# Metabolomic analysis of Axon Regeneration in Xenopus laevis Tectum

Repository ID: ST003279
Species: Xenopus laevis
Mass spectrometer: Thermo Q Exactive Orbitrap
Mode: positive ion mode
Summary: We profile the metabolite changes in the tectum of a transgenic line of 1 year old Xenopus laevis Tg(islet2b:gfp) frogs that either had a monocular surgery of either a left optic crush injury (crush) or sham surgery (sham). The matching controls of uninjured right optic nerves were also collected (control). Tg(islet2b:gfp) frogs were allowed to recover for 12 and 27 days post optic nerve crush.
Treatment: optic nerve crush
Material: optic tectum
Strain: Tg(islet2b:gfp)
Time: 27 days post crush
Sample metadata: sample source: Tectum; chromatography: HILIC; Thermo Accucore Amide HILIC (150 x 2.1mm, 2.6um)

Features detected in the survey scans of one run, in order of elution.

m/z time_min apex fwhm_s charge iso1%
328.2316 0.85 2.0e5 5 - -
455.1942 0.85 2.0e5 3 - -
385.2908 0.85 2.0e5 3 - -
585.2859 0.85 2.0e5 4 - -
87.0918 0.85 2.0e5 6 - -
255.1558 0.85 2.0e5 3 - -
250.2003 0.85 1.9e5 10 - -
250.1177 0.85 1.9e5 3 - -
214.1794 0.85 1.9e5 4 - -
773.4417 0.85 1.9e5 4 - -
459.3273 0.85 1.9e5 3 - -
340.2566 0.85 1.9e5 3 - -
368.2878 0.85 1.9e5 4 - -
429.3711 0.85 1.9e5 5 - -
809.4808 0.85 1.8e5 3 - -
401.2858 0.85 1.8e5 3 - -
669.4154 0.85 1.8e5 3 - -
457.2749 0.85 1.8e5 3 - -
503.3318 0.85 1.8e5 3 - -
317.0479 0.85 1.8e5 3 - -
703.3771 0.85 1.8e5 3 - -
308.0266 0.85 1.8e5 3 - -
136.1116 0.85 1.8e5 7 - -
230.2470 0.85 1.7e5 3 - -
736.5397 0.85 1.7e5 3 - -
129.1019 0.85 1.7e5 5 - -
303.1402 0.85 1.7e5 8 - -
363.1399 0.85 1.7e5 4 - -
128.1431 0.85 1.7e5 4 - -
431.2746 0.85 1.6e5 3 - -
355.2804 0.85 1.5e5 3 - -
472.3611 0.85 1.5e5 4 - -
796.5378 0.85 1.5e5 3 - -
322.2941 0.85 1.5e5 4 - -
498.3979 0.85 1.5e5 3 - -
336.3097 0.85 1.5e5 8 - -
608.3824 0.85 1.5e5 4 - -
420.3301 0.85 1.5e5 3 - -
133.0756 0.87 8.8e5 4 - -
437.1916 0.87 6.1e5 3 1 32
180.0583 0.87 2.7e5 4 - -
430.2417 0.87 2.4e5 5 1 25
454.3719 0.87 2.3e5 3 1 31
440.3567 0.87 1.7e5 5 - -
570.4551 0.87 1.5e5 5 - -
102.0914 0.94 1.2e6 4 1 5
74.0968 0.94 1.1e6 4 - -
83.0607 0.94 1.1e6 4 1 4
79.9900 0.94 8.2e5 4 - -
88.1123 0.94 6.7e5 4 - -
95.0605 0.94 2.0e5 4 - -
146.1170 0.95 1.2e6 4 1 7
393.2842 0.95 1.1e6 4 1 18
282.3143 0.95 1.1e6 4 1 20
432.2362 0.95 1.0e6 4 1 27
453.1654 0.95 7.8e5 4 1 25
206.0820 0.95 6.7e5 4 - -
360.3608 0.95 6.4e5 4 1 31
133.0756 0.95 6.4e5 4 - -
437.1915 0.95 6.2e5 4 1 26
263.0878 0.95 5.7e5 4 1 17
460.2673 0.95 5.6e5 4 1 27
318.2908 0.95 5.5e5 4 1 18
261.1297 0.95 5.5e5 4 - -
398.2397 0.95 5.4e5 4 1 21
233.2003 0.95 5.4e5 4 1 17
217.1038 0.95 5.4e5 4 1 9
305.1557 0.95 5.1e5 4 1 15
180.0583 0.95 5.1e5 4 1 8
421.3154 0.95 4.6e5 4 1 26
353.1437 0.95 4.6e5 4 1 29
118.0861 0.95 4.3e5 4 - -
346.3089 0.95 4.2e5 4 1 20
296.2935 0.95 3.9e5 4 1 20
399.2489 0.95 3.8e5 4 1 18
349.1817 0.95 3.6e5 4 1 13
318.2778 0.95 3.3e5 4 1 16
300.2004 0.95 3.2e5 4 1 11
299.1200 0.95 3.2e5 4 1 19
312.2882 0.95 3.1e5 4 1 22
443.3324 0.95 3.0e5 4 1 14
365.1556 0.95 2.9e5 3 1 16
144.9816 0.95 2.9e5 4 - -
553.3112 0.95 2.8e5 4 1 26
228.2677 0.95 2.8e5 4 - -
179.0630 0.95 2.8e5 4 - -
493.3114 0.95 2.7e5 4 1 20
321.1296 0.95 2.7e5 4 1 16
344.2264 0.95 2.6e5 4 1 17
153.1380 0.95 2.6e5 4 - -
587.2722 0.95 2.6e5 4 1 21
277.1037 0.95 2.5e5 4 - -
414.2135 0.95 2.5e5 3 1 21
576.4078 0.95 2.5e5 4 1 32
277.1129 0.95 2.5e5 4 1 13
270.2780 0.95 2.4e5 4 1 19
337.1449 0.95 2.4e5 4 1 24
409.1817 0.95 2.4e5 4 1 19
132.0028 0.95 2.4e5 4 - -
342.1003 0.95 2.4e5 4 1 24
